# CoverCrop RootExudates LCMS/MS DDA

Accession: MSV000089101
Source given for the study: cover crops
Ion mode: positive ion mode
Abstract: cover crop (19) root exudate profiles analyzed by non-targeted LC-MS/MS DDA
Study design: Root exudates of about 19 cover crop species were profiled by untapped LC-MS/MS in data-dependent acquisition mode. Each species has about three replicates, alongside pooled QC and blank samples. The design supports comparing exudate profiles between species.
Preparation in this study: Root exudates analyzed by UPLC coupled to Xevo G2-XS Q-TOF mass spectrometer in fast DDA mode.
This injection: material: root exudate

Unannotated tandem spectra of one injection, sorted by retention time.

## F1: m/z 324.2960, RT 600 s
[(71.0843,42.52),(85.1054,38.96),(91.0567,19.48),(95.0907,63.00),(100.0381,25.34),(105.0721,21.44),(109.1045,100.00),(111.1196,31.84),(123.1195,31.18),(191.0412,20.14),(198.1285,32.48),(240.1256,21.44),(268.1545,22.74),(268.2061,67.52)]

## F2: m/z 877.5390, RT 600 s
[(206.0527,2.62),(228.0275,2.24),(309.2071,2.62),(324.3226,2.24),(401.2788,2.40),(441.4049,2.28),(529.3655,54.10),(530.3711,15.78),(531.3180,2.43),(552.2688,2.13),(554.2315,2.13),(692.4398,1.98),(742.2653,2.28),(877.5316,100.00)]

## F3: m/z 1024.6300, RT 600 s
[(89.0594,1.40),(105.0687,1.14),(131.0664,0.92),(133.0869,6.44),(177.1143,5.24),(221.1414,1.44),(225.1243,1.03),(373.2130,1.64),(788.1837,1.09),(903.5301,0.94),(1007.5983,11.76),(1008.5759,2.49),(1008.6110,7.37),(1024.6219,100.00)]

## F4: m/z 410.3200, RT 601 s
[(71.0855,11.84),(85.1025,11.59),(89.0588,48.10),(89.0633,15.22),(107.0717,7.23),(133.0843,45.02),(133.0924,12.48),(134.0937,11.34),(195.1272,7.23),(311.1593,7.10),(323.2005,11.34),(369.1698,17.08),(370.1806,8.60),(371.1637,100.00)]

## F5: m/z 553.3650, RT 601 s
[(105.0678,3.28),(105.0731,2.02),(131.0808,2.15),(133.0851,3.74),(227.2018,100.00),(228.2059,13.85),(238.1084,2.44),(238.1221,3.90),(341.2651,2.19),(342.2693,2.50),(456.2105,2.92)]

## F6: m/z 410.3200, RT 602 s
[(71.0882,12.23),(85.1015,26.64),(85.1062,11.35),(89.0602,64.11),(133.0851,58.30),(161.0521,11.91),(213.1787,10.63),(239.1556,7.87),(241.1167,8.21),(369.1759,23.99),(369.1969,10.43),(371.1600,100.00),(371.1715,51.22),(371.1856,16.48)]

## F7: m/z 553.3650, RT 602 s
[(89.0589,4.79),(100.0491,3.11),(105.0706,7.73),(133.0873,3.05),(138.0579,2.59),(138.0666,9.97),(227.2002,100.00),(227.2146,13.85),(228.2046,15.27),(238.1149,4.96),(238.1285,4.21),(339.1796,8.53),(355.2098,2.65),(453.1817,2.88)]

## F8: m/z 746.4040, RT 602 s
[(87.0451,1.78),(133.0821,2.71),(133.0909,4.26),(177.1103,2.95),(221.1330,1.89),(227.2011,59.81),(228.2019,6.09),(359.2756,3.31),(373.1537,1.64),(453.1130,3.21),(501.2471,1.61),(572.3617,2.28),(729.5099,4.50),(746.4128,100.00)]

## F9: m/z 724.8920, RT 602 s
[(133.0833,1.11),(186.1274,1.14),(242.1515,0.88),(309.1930,1.25),(408.3805,1.01),(411.6962,1.70),(443.2096,1.70),(446.1543,1.11),(549.1674,0.90),(643.2241,1.19),(680.4182,1.51),(704.2908,1.09),(704.7291,1.09),(724.9000,100.00)]

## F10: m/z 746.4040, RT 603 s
[(89.0587,3.15),(133.0853,9.32),(177.1058,2.22),(227.2000,100.00),(228.2034,6.85),(271.2275,2.86),(359.2743,2.18),(360.2833,2.10),(729.4947,7.03),(730.4908,2.29),(746.4120,48.54)]

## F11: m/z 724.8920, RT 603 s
[(89.0612,43.74),(196.1330,88.54),(210.0863,100.00),(210.0945,38.90),(221.1336,36.79),(341.2877,40.77),(432.1975,36.79),(450.5506,41.75),(525.3480,37.78),(645.5284,43.74),(683.4257,60.65),(684.2906,49.72),(684.4319,38.78),(685.3311,40.77)]

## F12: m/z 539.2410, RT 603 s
[(241.2121,2.02),(247.0592,38.94),(293.2094,4.99),(315.1938,100.00),(316.1973,15.30),(521.3376,2.51)]

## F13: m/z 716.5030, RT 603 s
[(99.0854,2.93),(101.0603,100.00),(102.0626,3.44),(117.0982,3.25),(159.1015,8.69),(175.1357,2.74),(217.1404,11.49),(217.1516,6.34),(275.1868,7.57),(371.1619,3.06),(387.1459,3.53),(584.8351,3.44),(699.4760,2.62),(716.5103,8.64)]

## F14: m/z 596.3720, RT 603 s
[(149.0241,2.39),(199.1279,2.94),(227.1989,23.27),(265.1077,5.74),(274.2583,2.16),(313.2728,5.12),(455.3747,100.00),(456.3768,25.34),(456.4393,3.40),(484.7720,2.11),(486.4019,3.03),(515.2422,2.62)]

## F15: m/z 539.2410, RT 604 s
[(133.0877,2.01),(247.0585,26.44),(248.0603,3.45),(293.2143,5.65),(294.2124,2.22),(315.1931,100.00),(316.1899,5.81),(316.2034,6.29),(396.2043,2.25)]

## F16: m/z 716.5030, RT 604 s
[(101.0606,100.00),(102.0613,6.55),(117.0884,2.43),(117.0944,2.56),(159.1009,6.87),(159.1120,4.48),(175.1329,4.81),(217.1388,6.21),(217.1506,7.81),(241.2230,2.00),(275.1876,4.23),(369.1757,4.35),(425.3004,2.03),(716.5120,6.95)]

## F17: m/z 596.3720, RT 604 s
[(105.0703,3.82),(125.0972,6.92),(189.0654,4.18),(202.1121,5.48),(227.1982,18.48),(227.2094,3.67),(239.2425,4.48),(433.2688,3.68),(455.3700,100.00),(455.3838,41.09),(456.3780,20.09),(479.3203,4.18),(535.3630,5.33),(555.2432,6.49)]

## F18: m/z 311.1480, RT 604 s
[(85.0279,37.70),(91.0564,52.10),(93.0715,30.10),(105.0685,53.32),(105.0741,37.94),(119.0869,100.00),(123.1241,27.34),(127.0291,44.34),(131.0821,30.69),(131.0898,31.37),(133.1046,39.82),(145.1010,32.08),(240.1828,36.57),(295.1497,31.79)]

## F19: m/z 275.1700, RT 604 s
[(94.0796,57.47),(117.0713,100.00),(121.0688,44.41),(131.0816,67.14),(131.0901,99.46),(132.0901,39.72),(133.1015,51.76),(146.1031,68.80),(159.0809,48.93),(159.1175,54.59),(173.1353,49.63),(205.1086,41.14),(218.1808,38.31),(260.1468,64.55)]

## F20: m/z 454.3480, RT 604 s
[(83.0926,4.33),(89.0602,28.83),(133.0852,33.72),(177.1122,4.33),(322.3093,7.40),(335.0920,3.96),(359.2751,5.34),(371.1579,23.77),(372.1652,100.00),(373.1319,6.17),(373.1655,44.80),(413.2701,14.65),(414.2644,6.45),(437.3504,4.24)]

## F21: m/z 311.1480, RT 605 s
[(81.0698,55.66),(91.0530,62.50),(105.0717,100.00),(109.1007,29.17),(119.0855,44.04),(127.0421,33.64),(129.0716,30.98),(147.1199,46.44),(159.1152,36.33),(161.1399,50.00),(227.0948,50.00),(229.1442,30.35),(254.1940,43.46),(294.1505,36.30)]

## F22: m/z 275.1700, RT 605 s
[(79.0614,84.86),(81.0708,52.10),(91.0549,100.00),(105.0688,63.87),(109.1012,31.93),(117.0708,49.58),(117.0781,38.33),(119.0857,27.73),(133.1050,65.53),(161.1298,38.65),(163.1068,28.56),(174.1451,29.42),(177.1441,37.82),(201.1316,26.25)]

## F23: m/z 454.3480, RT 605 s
[(89.0608,9.34),(90.0705,4.76),(133.0844,16.74),(147.0840,6.37),(178.0812,5.52),(200.2022,10.28),(283.1795,4.50),(322.3105,11.55),(323.3254,5.35),(371.1595,15.47),(372.1686,100.00),(372.1953,6.12),(373.1629,16.74),(374.1688,4.42)]

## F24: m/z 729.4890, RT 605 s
[(89.0610,2.93),(133.0788,4.34),(133.0891,15.34),(217.1295,2.77),(221.1313,2.29),(227.2022,100.00),(228.2042,8.55),(265.1597,2.77),(272.2291,2.59),(317.0866,3.98),(573.3071,3.01),(591.8531,2.65),(683.3774,2.89),(726.4799,6.08)]

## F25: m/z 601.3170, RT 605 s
[(89.0588,5.18),(133.0860,19.54),(134.0943,5.91),(177.1112,5.15),(189.0992,6.23),(265.1113,28.68),(282.1521,5.26),(345.1905,6.98),(359.1039,5.15),(377.2687,100.00),(415.2669,4.40),(416.2623,4.72),(497.2648,5.26),(543.3040,7.19)]

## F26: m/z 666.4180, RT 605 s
[(184.0733,100.00),(185.0778,4.30)]

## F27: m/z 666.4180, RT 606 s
[(184.0733,100.00)]

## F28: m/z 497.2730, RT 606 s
[(89.0603,100.00),(133.0854,95.08),(149.0329,40.23),(207.0747,53.44),(215.0523,54.09),(275.1947,32.08),(327.2072,42.77),(345.2299,33.33),(371.1624,57.95),(381.1624,36.47),(397.2104,35.84),(461.3396,55.34),(472.2928,40.88),(479.2811,37.09)]

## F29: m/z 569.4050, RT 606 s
[(73.0664,13.62),(89.0617,100.00),(117.0973,21.92),(133.0856,87.35),(177.1133,27.23),(227.2032,29.06),(229.0581,13.95),(258.1633,13.62),(343.0505,12.95),(345.1519,26.23),(367.1996,13.62),(383.7896,34.88),(487.0752,20.59),(569.4022,24.80)]

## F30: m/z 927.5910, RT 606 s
[(164.1229,1.00),(251.1067,0.93),(295.1768,0.87),(329.1738,1.28),(386.2456,1.38),(572.3221,1.09),(635.4574,1.06),(687.9538,1.54),(721.8437,1.12),(886.5574,2.15),(887.2925,1.00),(894.4730,1.41),(898.3581,1.25),(927.5853,100.00)]

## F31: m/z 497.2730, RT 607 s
[(89.0585,77.96),(133.0822,29.73),(133.0903,100.00),(144.1285,44.24),(155.1750,28.49),(156.0932,29.25),(196.0845,32.25),(215.1543,32.25),(221.1521,35.25),(250.0981,32.25),(317.1771,29.98),(334.1506,34.49),(364.2353,34.49),(372.2536,29.98)]

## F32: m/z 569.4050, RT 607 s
[(89.0631,38.25),(99.1171,24.42),(100.1173,18.31),(113.1343,22.06),(117.0947,22.06),(133.0870,100.00),(199.2101,20.18),(270.2431,24.88),(274.0894,19.25),(329.2580,36.63),(371.1630,20.66),(439.1962,18.77),(558.9241,18.77),(569.4105,45.43)]

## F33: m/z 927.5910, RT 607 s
[(209.0855,1.72),(495.4051,2.03),(596.7863,3.26),(601.2261,1.78),(602.3245,1.72),(728.4760,2.03),(756.2874,1.85),(765.9124,2.40),(778.3887,1.85),(804.7925,3.08),(805.0484,4.49),(829.7860,1.72),(892.5476,2.40),(927.5888,100.00)]

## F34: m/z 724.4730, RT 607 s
[(177.0867,100.00),(672.2130,98.67)]

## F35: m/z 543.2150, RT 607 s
[(103.0452,74.50),(133.0876,31.76),(145.0655,30.54),(149.0246,42.77),(166.1247,58.81),(207.0690,42.82),(223.1645,31.32),(243.2185,100.00),(250.1076,31.32),(265.1055,62.64),(360.2875,30.54),(364.1363,35.12),(371.1739,48.12),(464.3091,36.64)]

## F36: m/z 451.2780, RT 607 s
[(89.0617,5.63),(133.0904,8.27),(149.0281,5.56),(171.0967,4.96),(173.1355,6.76),(260.0698,5.11),(263.0902,5.41),(341.2922,5.71),(369.1736,5.26),(371.1624,100.00),(371.1783,38.31),(411.2408,6.16),(416.2694,6.76),(434.3384,7.07)]

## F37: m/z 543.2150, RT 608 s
[(83.0535,75.33),(133.0858,97.23),(147.0846,58.93),(175.0972,58.93),(177.0955,83.59),(189.0564,83.59),(195.1034,100.00),(230.1225,63.03),(243.1420,57.54),(331.2282,93.18),(360.2897,74.00),(431.0939,57.54),(503.3097,87.69),(526.3593,68.52)]

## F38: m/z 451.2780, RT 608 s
[(89.0614,5.88),(111.1217,8.39),(133.0860,10.32),(139.1185,6.29),(175.1548,7.26),(224.9456,9.52),(331.1629,9.52),(331.3966,5.97),(371.1646,100.00),(378.3137,7.26),(408.2202,33.40),(410.2499,19.36),(411.2467,16.30),(433.3123,12.59)]

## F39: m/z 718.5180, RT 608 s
[(89.0585,23.61),(97.1059,12.47),(133.0869,100.00),(177.1155,47.95),(221.1400,26.32),(243.2308,49.76),(287.2612,27.17),(309.1898,10.66),(371.1561,31.35),(371.1707,59.72),(437.3526,12.06),(547.3299,14.39),(701.4973,38.28),(702.5093,42.07)]

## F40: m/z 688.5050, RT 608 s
[(89.0579,14.91),(133.0849,96.53),(177.1136,100.00),(221.1391,40.94),(237.1573,23.10),(301.2697,47.97),(345.3158,21.66),(503.3128,31.88),(504.3189,29.54),(564.1953,13.46),(649.2784,29.54),(671.4826,28.32),(671.5240,17.25),(672.5004,32.79)]

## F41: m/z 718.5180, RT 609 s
[(89.0621,32.08),(131.0758,13.79),(133.0858,89.26),(177.1128,100.00),(221.1367,26.20),(243.2327,50.68),(265.1670,15.58),(287.2562,48.68),(371.1490,14.37),(371.1687,62.70),(545.2830,15.91),(701.4974,29.52),(702.5012,19.47),(718.5211,22.69)]

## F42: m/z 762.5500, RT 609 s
[(89.0590,23.60),(89.0639,17.44),(133.0796,11.74),(133.0875,45.36),(177.1127,54.35),(221.1544,16.19),(243.2305,20.83),(265.1701,14.33),(287.2616,28.34),(677.2986,11.04),(745.5361,30.71),(746.5182,12.32),(746.5475,9.97),(762.5586,100.00)]

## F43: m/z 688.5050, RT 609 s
[(89.0575,33.34),(89.0633,34.29),(133.0867,100.00),(161.1123,16.22),(177.1099,74.16),(310.1970,18.82),(503.3006,28.88),(503.3194,15.76),(510.2628,16.22),(629.3503,26.81),(666.8883,19.99),(671.4943,59.26),(672.4803,22.82),(672.5173,23.28)]

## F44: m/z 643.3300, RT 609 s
[(89.0613,6.40),(117.0894,2.47),(133.0874,18.98),(177.1158,7.41),(221.1411,4.41),(265.1654,2.54),(301.2739,3.30),(301.2912,5.42),(363.1135,6.96),(365.1201,100.00),(366.1229,16.04),(459.2874,5.42),(503.3090,6.46),(627.4592,8.98)]

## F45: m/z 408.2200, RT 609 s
[(95.0923,6.26),(100.0390,32.35),(156.1458,4.47),(160.9961,3.57),(191.0882,4.20),(211.1148,6.08),(228.2780,9.11),(290.2251,6.26),(310.2752,100.00),(311.2839,12.04),(317.1589,5.27),(349.1965,5.54),(368.2246,3.75),(380.2184,4.38)]

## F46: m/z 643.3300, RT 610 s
[(89.0608,7.03),(133.0857,12.28),(133.0975,2.06),(175.0987,3.01),(177.1140,5.18),(301.2781,2.45),(363.1041,5.74),(365.1209,100.00),(366.1241,10.65),(366.1379,3.26),(503.3126,5.28),(620.0562,2.17),(627.4661,5.19),(627.4858,3.94)]

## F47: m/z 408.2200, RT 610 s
[(100.0406,24.02),(141.0267,6.34),(151.0826,4.12),(217.1964,3.91),(228.2751,12.05),(236.1741,5.92),(236.9805,3.81),(246.1324,3.81),(265.1280,4.33),(308.0133,4.97),(310.2741,100.00),(311.2770,26.37),(311.2928,6.39),(353.1522,8.88)]

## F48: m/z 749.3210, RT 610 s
[(112.1107,1.19),(133.0815,1.19),(317.2231,1.25),(451.4170,2.05),(467.2070,1.92),(514.2787,1.51),(518.3187,1.38),(567.3626,1.25),(637.2310,1.25),(667.4012,1.70),(679.4070,2.72),(689.2407,2.21),(710.4266,2.31),(749.3301,100.00)]

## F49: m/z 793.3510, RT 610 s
[(177.1049,0.97),(513.1027,0.83),(535.8280,0.88),(563.8640,2.34),(570.7355,0.88),(605.4331,1.07),(617.7309,0.93),(656.1843,1.29),(660.4230,1.12),(737.6456,1.75),(770.0668,1.00),(771.9424,0.85),(787.4290,0.85),(793.3530,100.00)]

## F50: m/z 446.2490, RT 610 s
[(105.0719,42.95),(107.0889,22.83),(109.1134,30.21),(139.0416,100.00),(158.0989,20.81),(164.1583,35.57),(194.1704,28.86),(273.2240,24.83),(328.1476,67.81),(347.1994,24.83),(365.1483,49.01),(371.2947,34.24),(386.1298,21.48),(446.2498,28.19)]

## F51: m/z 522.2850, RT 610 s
[(307.1712,100.00),(317.1562,48.96),(336.1758,38.67),(336.2269,29.35),(349.1826,76.93),(350.1952,32.99),(363.1555,32.45),(363.2019,29.79),(367.1951,41.51),(378.1922,30.49),(381.2066,60.16),(391.1943,43.28),(395.1852,60.31),(413.2447,54.22)]

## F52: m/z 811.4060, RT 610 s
[(132.0755,1.36),(153.0925,1.17),(440.1587,1.11),(450.1889,1.14),(468.2143,1.49),(527.2947,1.01),(528.9399,1.11),(644.3776,1.74),(706.8581,2.12),(744.8566,1.55),(752.4599,1.49),(779.4658,1.84),(793.4753,1.96),(811.4094,100.00)]

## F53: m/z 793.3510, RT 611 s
[(89.0647,2.64),(255.1478,2.53),(293.1735,2.11),(298.7437,2.53),(317.1557,2.43),(377.2440,2.06),(636.2839,1.90),(639.2698,1.85),(686.6003,2.00),(703.3837,2.95),(731.5646,2.16),(753.2362,2.22),(755.8769,6.70),(793.3529,100.00)]

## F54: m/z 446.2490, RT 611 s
[(133.1015,60.49),(138.0968,50.73),(149.1380,68.64),(177.1003,53.71),(205.1221,55.21),(273.1343,100.00),(317.6592,73.12),(330.2586,61.18),(335.2308,59.69),(335.3229,59.69),(388.2761,76.11),(401.2737,62.67),(409.7534,58.19),(409.7814,70.14)]

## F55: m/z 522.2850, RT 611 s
[(289.1584,37.06),(307.1522,54.03),(317.1537,43.92),(335.1645,100.00),(345.1489,34.61),(349.1808,93.34),(363.1623,45.56),(363.1801,52.51),(364.1572,40.20),(367.1871,71.69),(381.2083,38.80),(395.1918,93.43),(399.2252,38.46),(441.2382,37.08)]

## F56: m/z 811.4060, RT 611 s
[(166.0971,2.34),(224.1324,2.68),(311.1094,1.29),(343.2220,1.39),(477.1951,1.29),(536.1016,1.87),(588.3361,1.39),(677.2731,1.26),(728.2853,1.39),(729.2807,1.72),(772.1630,1.70),(797.1775,1.60),(802.9137,1.63),(811.4105,100.00)]

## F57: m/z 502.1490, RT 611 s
[(89.0630,52.10),(121.0622,41.41),(133.0834,51.61),(133.0909,100.00),(134.1012,43.80),(135.0803,69.09),(165.0891,62.30),(177.1112,33.74),(291.2306,26.42),(291.2457,39.09),(352.2428,33.42),(359.2061,36.57),(379.1562,28.44),(442.1613,28.44)]

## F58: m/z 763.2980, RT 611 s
[(281.1024,1.29),(367.1343,1.88),(467.2114,1.38),(582.9939,1.08),(635.2463,1.28),(646.7563,2.64),(665.0663,1.33),(668.2596,1.58),(668.7673,1.58),(677.2727,2.49),(711.2778,1.13),(711.7819,2.81),(720.3005,1.31),(763.3090,100.00)]

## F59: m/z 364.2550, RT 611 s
[(85.0651,2.81),(95.0854,2.14),(108.0799,2.13),(135.1185,3.83),(166.1599,12.99),(192.1418,3.85),(262.2182,100.00),(263.2177,11.21),(263.2322,3.88),(280.2298,22.02),(281.2249,3.90),(281.2411,3.94),(325.2157,2.12),(346.2643,5.76)]

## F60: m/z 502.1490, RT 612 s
[(89.0589,97.12),(121.0662,40.87),(133.0885,61.18),(135.0761,38.77),(165.0917,100.00),(173.1006,33.64),(177.1082,65.38),(240.1447,34.62),(247.2032,58.25),(247.2137,62.74),(291.2367,70.61),(380.1210,63.38),(421.2188,29.32),(439.7760,26.44)]

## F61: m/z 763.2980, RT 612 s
[(103.0450,2.56),(133.0888,3.24),(385.1516,1.80),(453.1758,4.27),(540.2282,2.88),(541.8542,1.98),(602.3415,2.11),(625.2324,2.52),(625.2512,2.70),(643.2697,1.80),(668.2789,3.24),(669.7864,2.07),(720.2910,2.20),(763.3043,100.00)]

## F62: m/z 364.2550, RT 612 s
[(57.0777,3.59),(108.0828,5.08),(164.1377,2.43),(164.1454,2.12),(166.1616,11.63),(183.1213,2.52),(203.9723,2.68),(261.1809,2.57),(262.2168,100.00),(263.2239,16.00),(280.2286,33.79),(281.2300,3.69),(281.2428,3.37),(346.2783,8.25)]

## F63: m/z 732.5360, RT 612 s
[(133.0861,58.25),(133.0930,28.59),(177.1176,35.42),(213.2210,21.15),(221.1396,25.29),(257.2437,13.56),(397.2534,15.27),(512.5936,13.31),(622.8177,13.73),(687.4161,15.48),(715.5121,25.78),(715.5361,39.87),(716.5240,13.31),(732.5443,100.00)]

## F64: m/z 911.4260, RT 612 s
[(180.1037,2.16),(467.2051,100.00),(467.2444,2.04),(468.2119,19.35),(621.4056,2.28),(629.4601,2.70),(633.7951,2.28),(717.0372,2.16),(806.4120,4.49),(829.3187,2.23),(829.3387,2.34),(829.3633,2.28),(872.2555,2.16),(911.4257,63.23)]

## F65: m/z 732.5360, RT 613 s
[(89.0561,14.90),(133.0884,100.00),(134.0905,12.07),(177.1158,37.35),(257.2474,11.89),(301.2759,17.74),(309.1956,25.81),(353.2263,13.02),(532.3166,11.32),(547.3431,25.05),(658.3268,12.07),(715.5151,30.37),(716.5462,19.43),(732.5316,23.30)]

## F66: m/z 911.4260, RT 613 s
[(132.0799,2.60),(148.0833,2.72),(457.0269,2.60),(467.2078,100.00),(468.2105,14.12),(468.2305,2.72),(483.1896,2.25),(698.3808,2.25),(829.3557,3.43),(849.1061,3.73),(911.4238,60.74)]

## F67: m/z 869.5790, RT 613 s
[(75.0334,3.78),(207.0613,1.36),(217.1462,1.67),(518.1594,3.19),(543.3015,3.08),(567.2852,1.60),(605.7367,1.28),(606.4542,1.48),(618.1968,1.67),(728.3820,1.56),(829.3328,7.72),(829.3726,1.25),(835.4990,1.25),(869.5822,100.00)]

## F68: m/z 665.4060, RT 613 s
[(151.1153,76.31),(184.0735,74.17),(219.7962,52.66),(283.0282,41.92),(339.1954,38.71),(423.2728,50.52),(479.3428,100.00),(486.3275,42.99),(507.2804,46.24),(549.2964,42.99),(560.7174,91.37),(564.6685,69.85),(601.7679,47.31),(622.3936,42.99)]

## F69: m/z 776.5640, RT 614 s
[(117.0643,43.38),(133.0899,80.83),(169.1924,39.61),(177.1144,74.17),(369.1915,38.35),(405.1303,57.22),(635.4193,31.44),(665.2988,30.81),(719.3365,100.00),(759.5452,60.35),(759.5822,32.07),(760.5444,37.08),(760.5691,36.15),(772.1418,32.69)]

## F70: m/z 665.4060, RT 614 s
[(95.0830,53.32),(133.0816,44.74),(184.0852,100.00),(224.0618,42.85),(297.0362,41.89),(325.1326,61.87),(387.1436,51.40),(465.1673,55.23),(526.3857,43.79),(584.3490,69.49),(591.3978,57.10),(606.2616,94.25),(637.3782,80.93),(647.3798,62.85)]

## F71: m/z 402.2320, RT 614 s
[(95.0821,73.04),(131.0849,100.00),(220.1835,59.58),(225.1355,73.04),(236.1631,63.45),(237.1721,67.32),(243.1761,55.74),(258.1035,90.36),(262.1867,75.00),(277.1629,88.45),(315.2449,63.45),(334.1215,67.32),(354.0779,73.04),(384.2874,92.26)]

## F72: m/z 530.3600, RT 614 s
[(121.0646,24.93),(133.0917,15.65),(210.0830,14.16),(259.1631,14.66),(277.2177,13.92),(291.2411,18.88),(292.2313,14.40),(365.1456,37.77),(365.1671,15.42),(366.1488,100.00),(367.1472,25.34),(489.2231,13.65),(490.2400,21.36),(530.3679,27.83)]

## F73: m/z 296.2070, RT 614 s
[(79.0533,29.84),(91.0607,35.81),(95.0831,27.60),(121.0416,100.00),(121.0997,32.83),(135.1189,37.38),(138.1022,45.51),(139.0009,35.06),(147.1236,39.55),(155.0030,38.80),(218.0865,26.12),(225.1220,38.80),(225.1525,40.30),(252.1783,29.84)]

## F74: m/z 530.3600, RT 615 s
[(133.0831,26.64),(247.2003,26.64),(281.2001,31.29),(365.1557,39.75),(366.1395,40.29),(366.1502,100.00),(366.1685,79.59),(367.1452,27.99),(367.1613,35.86),(489.2426,24.96),(489.3026,74.43),(502.3410,28.34),(513.3954,31.72),(530.3614,56.11)]

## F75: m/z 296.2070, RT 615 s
[(81.0690,91.13),(85.0652,58.21),(95.0835,54.43),(99.0456,43.04),(107.0925,64.52),(144.0955,100.00),(151.1167,45.57),(167.0576,45.57),(177.1653,67.08),(211.1909,49.38),(212.1391,64.52),(213.1592,64.33),(240.1974,63.27),(296.2053,86.07)]

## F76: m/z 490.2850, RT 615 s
[(102.0671,16.22),(133.0875,15.16),(187.1561,20.46),(231.1389,17.63),(250.1667,21.52),(366.1549,17.98),(367.1411,19.98),(367.1612,100.00),(368.1470,25.75),(368.1616,19.05),(405.2649,16.58),(409.2180,16.77),(461.8489,17.63),(473.3217,16.22)]

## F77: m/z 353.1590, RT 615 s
[(91.0570,37.77),(93.0732,37.77),(95.0853,51.12),(119.0888,39.99),(138.0249,43.33),(153.0983,100.00),(158.0685,45.56),(181.8779,35.55),(202.1523,66.65),(252.1827,47.78),(309.2604,36.67),(312.2282,93.31),(335.2007,43.33),(336.0218,57.76)]

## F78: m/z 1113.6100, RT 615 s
[(275.2030,60.92),(729.2901,59.38),(763.0156,50.00),(765.3351,46.88),(900.6974,54.67),(942.4040,60.92),(964.9599,46.88),(968.1141,46.88),(993.8358,57.80),(999.1968,57.80),(1042.5425,68.75),(1063.5551,100.00),(1077.6376,59.38),(1108.1713,48.42)]

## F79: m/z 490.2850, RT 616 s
[(103.0428,35.48),(121.1037,37.30),(125.0935,36.38),(201.1102,34.58),(273.1133,39.13),(367.1407,100.00),(367.2622,33.65),(368.1443,36.49),(368.1563,82.53),(371.1712,70.06),(373.7480,36.38),(375.1766,52.75),(390.2690,54.58),(409.2049,91.91)]

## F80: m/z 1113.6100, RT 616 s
[(177.1071,5.55),(419.1349,7.61),(467.2070,5.96),(715.4340,9.45),(733.9653,7.40),(900.9605,6.17),(918.1645,5.55),(1010.0043,8.63),(1027.3126,11.51),(1054.0269,8.63),(1106.0935,6.17),(1106.5945,8.02),(1108.1562,7.61),(1113.6206,100.00)]

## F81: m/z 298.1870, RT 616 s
[(81.0672,39.23),(81.0752,33.84),(95.0828,32.30),(115.0806,38.47),(159.1062,28.47),(199.1284,44.61),(200.1130,33.08),(200.1298,38.47),(212.1433,32.30),(213.1429,33.08),(239.1450,40.78),(280.2029,100.00),(281.2042,46.17),(282.2765,36.95)]

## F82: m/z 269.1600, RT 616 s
[(131.0956,12.87),(169.1132,18.48),(171.1095,38.67),(181.1043,18.31),(185.1186,12.50),(187.1899,13.23),(198.1331,12.29),(209.1374,17.04),(212.1208,19.21),(228.2364,14.86),(239.1462,58.40),(254.1654,100.00),(254.1776,47.36),(255.1711,29.15)]

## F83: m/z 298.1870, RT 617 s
[(81.0679,64.13),(95.0862,97.66),(109.1038,73.60),(148.0843,43.52),(148.1240,55.31),(168.0951,49.43),(199.1489,44.72),(202.1126,42.35),(212.1414,42.35),(255.1972,57.65),(256.2083,97.66),(280.2065,100.00),(282.1808,51.77),(298.1914,51.77)]

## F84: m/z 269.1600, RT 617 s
[(117.0697,11.29),(143.0908,14.06),(169.1046,27.34),(170.1019,15.25),(171.1036,23.10),(185.1404,12.78),(187.1937,13.09),(209.1327,12.95),(223.1604,12.67),(226.1626,11.88),(228.2302,25.73),(239.1409,33.28),(241.0897,14.18),(254.1689,100.00)]

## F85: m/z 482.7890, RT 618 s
[(85.0986,47.76),(89.0566,58.98),(103.0471,39.56),(121.0745,45.51),(133.0888,51.49),(147.0827,34.32),(166.1035,41.05),(175.0912,100.00),(247.2073,70.72),(247.2165,38.34),(329.2112,27.61),(363.1782,64.93),(450.5146,37.32),(452.2307,30.58)]

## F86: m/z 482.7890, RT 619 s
[(133.0835,58.46),(177.1149,46.59),(189.1004,61.03),(248.2091,78.79),(254.1609,38.13),(254.8632,44.07),(281.0848,91.50),(391.2721,38.13),(402.3981,55.09),(403.2727,37.29),(407.2038,84.76),(432.2598,43.22),(443.2385,52.53),(451.2372,100.00)]

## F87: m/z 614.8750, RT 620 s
[(89.0618,58.48),(133.0852,43.42),(144.0673,74.01),(166.0881,54.73),(203.1162,42.45),(304.2427,49.07),(311.2133,78.31),(324.1566,59.45),(371.1634,43.42),(414.1632,56.62),(441.2552,42.45),(467.2986,100.00),(529.3062,58.02),(573.3453,49.07)]

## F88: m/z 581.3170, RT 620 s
[(133.0910,17.37),(133.1000,22.28),(265.1107,44.12),(283.2669,20.39),(408.2449,17.04),(502.7704,13.71),(525.2121,100.00),(526.2378,19.28),(532.3102,17.78),(540.2911,14.45),(541.1180,25.20),(554.3323,13.71),(559.3104,20.76),(560.5610,20.02)]

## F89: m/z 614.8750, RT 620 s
[(144.0695,41.53),(144.0780,81.33),(166.0932,48.54),(166.1007,100.00),(188.1060,40.56),(234.1579,27.04),(261.1917,45.08),(267.2511,38.89),(352.7062,41.13),(455.7346,27.62),(548.2119,34.36),(589.9465,51.83),(597.4647,43.96),(606.9046,35.49)]

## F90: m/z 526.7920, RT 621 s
[(103.0451,6.39),(117.0904,5.24),(121.0691,7.18),(147.0880,5.47),(163.1595,6.86),(166.0799,8.21),(174.0747,5.36),(210.0868,15.51),(255.1447,5.93),(373.1425,5.24),(405.2623,5.36),(463.1821,5.93),(487.2327,100.00),(491.3305,6.27)]

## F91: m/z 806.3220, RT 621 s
[(367.1405,1.31),(471.1883,1.08),(539.2201,1.86),(677.2725,1.82),(711.2723,1.11),(711.3049,1.06),(720.2733,1.33),(720.8162,1.51),(754.2875,1.45),(754.8033,1.18),(763.3087,1.99),(763.8187,1.42),(765.3077,1.22),(806.3276,100.00)]
